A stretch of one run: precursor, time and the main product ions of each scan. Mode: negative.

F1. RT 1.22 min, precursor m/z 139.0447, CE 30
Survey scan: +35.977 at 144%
65.999/100.0 79.961/88.0 65.018/45.4 59.017/32.4 40.024/17.8 96.962/13.9 42.000/4.6

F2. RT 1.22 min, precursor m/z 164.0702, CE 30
80.966/100.0 137.005/28.9 79.957/22.1 92.053/17.8 81.963/16.8 57.034/14.0 52.018/13.4 78.928/11.0 82.029/8.4 149.061/7.5

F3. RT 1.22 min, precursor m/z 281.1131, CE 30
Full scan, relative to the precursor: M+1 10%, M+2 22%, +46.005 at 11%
61.988/100.0 126.032/81.5 106.981/75.1 80.966/65.3 79.957/64.9 124.005/60.6 59.017/13.9

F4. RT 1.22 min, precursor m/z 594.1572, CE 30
405.279/100.0 240.051/90.5 196.057/65.5 567.364/64.9 567.336/62.6 156.063/30.4 566.322/23.2 534.482/18.0 378.156/15.1 377.241/11.4 201.065/11.0 112.039/10.3 291.090/10.0 245.055/9.1 124.038/6.5 80.916/5.3 148.004/4.7 152.993/2.4

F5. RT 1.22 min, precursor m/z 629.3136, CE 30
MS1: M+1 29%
117.020/100.0 89.023/38.0 45.035/8.0 275.197/6.9 508.450/6.3 629.321/5.0 602.414/3.9 507.780/3.6 156.071/3.5 253.088/2.5 148.003/2.4

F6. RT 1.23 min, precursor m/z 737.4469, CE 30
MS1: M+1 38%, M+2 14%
737.451/100.0 737.549/1.2

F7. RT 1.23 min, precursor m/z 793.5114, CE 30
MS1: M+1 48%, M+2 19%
793.517/100.0

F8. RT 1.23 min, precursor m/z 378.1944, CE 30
378.198/100.0 149.034/34.4 209.058/28.4 78.960/20.2 142.049/9.5 168.030/7.9 112.037/7.8 98.026/7.3 106.028/6.3 143.056/4.4 136.000/4.3 65.997/4.0 96.008/3.6 177.030/3.3

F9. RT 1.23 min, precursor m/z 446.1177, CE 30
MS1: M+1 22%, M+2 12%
132.012/100.0 139.049/2.0

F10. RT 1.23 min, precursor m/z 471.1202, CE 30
303.232/100.0 265.070/68.3 303.222/45.2 291.102/40.9 202.045/36.9 292.088/27.3 89.026/26.4 117.020/25.9 173.069/21.0 292.073/20.5 246.045/18.8 233.057/18.3 112.038/16.9 259.244/16.1 45.036/10.7 176.076/10.6 166.052/10.3 148.014/9.7 156.069/7.5 245.059/6.2 124.041/4.4 61.988/3.1

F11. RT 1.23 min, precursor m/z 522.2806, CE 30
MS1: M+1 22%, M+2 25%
522.284/100.0 393.237/31.8 375.228/8.3 152.994/4.1 333.209/3.0 226.021/2.1 78.959/1.7 161.047/0.7

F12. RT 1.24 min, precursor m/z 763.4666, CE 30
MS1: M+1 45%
763.469/100.0

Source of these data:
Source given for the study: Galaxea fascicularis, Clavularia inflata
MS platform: ABI Sciex 6600 TripleTOF
Study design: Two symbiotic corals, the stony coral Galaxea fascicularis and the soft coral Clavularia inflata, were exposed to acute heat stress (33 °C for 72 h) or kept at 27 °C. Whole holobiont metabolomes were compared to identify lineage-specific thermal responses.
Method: HILIC, negative mode
Time: 72 h
Material: whole coral holobiont
Treatment: heat stress (33 °C)
Run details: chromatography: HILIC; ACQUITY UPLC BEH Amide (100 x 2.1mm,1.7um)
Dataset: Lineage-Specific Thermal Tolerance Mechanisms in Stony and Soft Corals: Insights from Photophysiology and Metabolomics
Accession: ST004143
